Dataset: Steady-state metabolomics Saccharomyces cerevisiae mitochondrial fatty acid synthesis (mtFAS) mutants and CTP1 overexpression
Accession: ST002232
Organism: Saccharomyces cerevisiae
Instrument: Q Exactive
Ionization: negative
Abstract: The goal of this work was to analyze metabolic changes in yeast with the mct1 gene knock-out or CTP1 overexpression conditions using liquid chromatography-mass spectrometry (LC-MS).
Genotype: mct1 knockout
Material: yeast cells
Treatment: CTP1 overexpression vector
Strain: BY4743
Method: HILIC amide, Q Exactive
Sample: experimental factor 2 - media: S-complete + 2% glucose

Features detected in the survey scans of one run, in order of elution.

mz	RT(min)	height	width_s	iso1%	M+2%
99.009	8.66	6.3e6	29	-	-
96.970	8.66	2.8e6	16	-	-
156.067	8.66	2.1e7	16	9	-
259.130	8.66	5.5e6	9	16	-
254.067	8.66	4.7e6	7	-	-
182.970	8.66	3.3e6	8	-	-
179.063	8.67	4.3e6	3	-	-
166.996	8.67	3.7e6	7	-	-
128.036	8.68	1.9e7	7	-	-
102.028	8.68	6.1e6	37	-	-
83.014	8.68	7.9e6	3	-	-
359.119	8.68	5.8e6	23	-	-
255.054	8.68	4.3e6	8	-	-
119.039	8.68	2.8e6	4	-	-
75.009	8.69	6.3e6	28	-	-
241.012	8.69	4.5e6	7	-	-
83.014	8.71	8.5e6	3	-	-
177.041	8.71	7.3e6	28	-	-
270.146	8.71	6.4e6	17	-	-
240.051	8.72	3.5e6	7	-	-
116.075	8.73	9.1e6	13	12	8
471.678	8.73	2.7e6	6	-	-
145.062	8.74	4.1e6	8	-	-
279.128	8.74	7.9e6	16	17	-
95.014	8.75	2.0e7	4	-	-
232.094	8.75	1.2e7	8	-	-
200.093	8.76	1.3e7	15	-	-
189.096	8.76	7.0e6	15	-	-
260.114	8.76	6.1e6	14	-	-
189.088	8.76	5.0e6	8	-	-
218.103	8.76	9.3e6	14	14	-
159.078	8.77	4.3e6	8	-	-
230.103	8.77	1.3e7	15	-	-
351.141	8.77	3.2e6	10	-	-
486.999	8.77	3.2e6	39	16	-
158.082	8.78	1.4e7	14	-	-
212.093	8.78	4.9e6	14	16	-
193.035	8.78	3.4e6	17	-	-
111.020	8.78	3.3e6	4	-	-
130.092	8.79	1.4e7	6	-	-
